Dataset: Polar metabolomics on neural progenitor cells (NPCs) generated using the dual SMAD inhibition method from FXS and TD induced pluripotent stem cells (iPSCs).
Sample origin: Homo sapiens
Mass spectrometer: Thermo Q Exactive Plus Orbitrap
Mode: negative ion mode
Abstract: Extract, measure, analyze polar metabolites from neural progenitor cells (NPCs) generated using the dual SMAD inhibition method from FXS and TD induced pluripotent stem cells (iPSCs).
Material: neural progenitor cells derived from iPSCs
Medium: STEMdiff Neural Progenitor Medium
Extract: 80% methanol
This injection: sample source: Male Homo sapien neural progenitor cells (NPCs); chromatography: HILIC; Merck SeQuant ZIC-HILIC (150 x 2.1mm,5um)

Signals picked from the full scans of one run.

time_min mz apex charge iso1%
4.00 150.066 4.9e6 - -
4.00 81.044 4.4e6 - -
4.00 107.024 4.4e6 - -
4.00 99.019 3.9e6 - -
4.00 110.035 3.9e6 - -
4.00 108.019 3.6e6 - -
4.00 93.008 3.5e6 - -
4.00 147.067 3.3e6 - -
4.00 86.023 3.2e6 - -
4.00 95.024 3.0e6 - -
4.00 111.055 3.0e6 - -
4.00 94.003 3.0e6 - -
4.00 114.018 3.0e6 - -
4.00 138.066 2.7e6 - -
4.00 149.046 2.5e6 - -
4.00 90.008 2.5e6 - -
4.00 98.023 2.4e6 - -
4.00 173.082 2.4e6 1 10
4.00 137.035 2.2e6 - -
4.00 146.035 2.2e6 - -
4.00 111.019 2.2e6 - -
4.00 97.039 2.1e6 - -
4.00 74.023 2.0e6 - -
4.00 134.071 2.0e6 - -
4.00 108.055 1.9e6 - -
4.00 138.030 1.9e6 - -
4.00 152.045 1.7e6 - -
4.00 135.030 1.6e6 - -
4.00 164.046 1.6e6 - -
4.00 116.024 1.6e6 - -
4.00 117.020 1.6e6 - -
4.00 96.008 1.6e6 - -
4.00 115.014 1.5e6 - -
4.02 121.051 4.5e6 1 6
4.02 82.040 4.1e6 - -
4.02 125.034 2.6e6 - -
4.21 220.101 3.0e7 1 10
4.21 122.035 3.8e6 - -
4.21 441.210 2.0e6 1 21
4.21 114.018 1.7e6 - -
4.21 121.028 1.7e6 - -
4.23 131.035 5.6e6 - -
4.23 87.007 2.5e6 - -
4.31 92.024 4.3e6 - -
4.35 106.040 4.5e7 - -
4.35 110.974 1.5e6 - -
4.40 437.214 1.9e6 1 22
4.42 218.103 3.3e7 1 10
4.64 83.024 1.5e7 - -
4.64 94.003 1.8e6 - -
4.66 106.040 5.7e7 1 6
4.66 131.035 5.9e6 - -
4.66 92.024 5.1e6 1 4
4.66 130.050 2.2e6 1 6
4.66 177.077 1.9e6 - -
4.66 96.055 1.6e6 - -
4.68 91.029 8.9e6 - -
4.68 81.044 3.9e6 1 5
4.68 123.055 3.7e6 - -
4.68 114.018 1.9e6 - -
4.73 107.035 2.2e7 - -
4.75 190.072 2.5e6 - -
4.80 164.071 1.0e7 1 10
4.85 83.024 1.1e7 - -
4.85 90.008 2.1e6 - -
4.87 106.040 5.0e7 - -
4.87 120.055 5.4e6 - -
4.90 93.033 2.3e6 - -
4.90 121.028 1.7e6 - -
4.94 89.023 8.3e6 - -
5.02 160.060 2.6e6 1 7
5.04 92.024 4.2e6 - -
5.04 90.026 3.6e6 - -
5.04 98.023 1.7e6 - -
5.09 89.023 2.4e8 - -
5.09 120.055 3.8e6 - -
5.11 93.033 2.3e6 - -
5.13 288.986 1.7e6 - -
5.13 130.086 1.5e6 - -
5.14 270.976 1.5e6 - -
5.16 89.023 3.0e8 1 0
5.16 187.041 2.5e7 1 7
5.16 90.026 1.0e7 - -
5.16 186.045 6.1e6 1 8
5.18 94.979 6.2e6 - -
5.21 146.045 2.9e6 1 6
5.25 107.035 2.8e7 1 5
5.25 132.056 1.3e7 - -
5.25 145.051 1.3e7 - -
5.25 91.029 9.1e6 1 6
5.25 131.035 7.4e6 1 7
5.25 120.055 5.8e6 - -
5.25 157.051 5.7e6 - -
5.25 118.040 5.1e6 - -
5.25 130.040 5.0e6 1 9
5.25 171.067 4.9e6 1 12
5.25 105.045 4.7e6 1 11
5.25 121.051 4.6e6 1 5
5.25 163.062 4.5e6 1 7
5.25 133.051 4.4e6 1 7
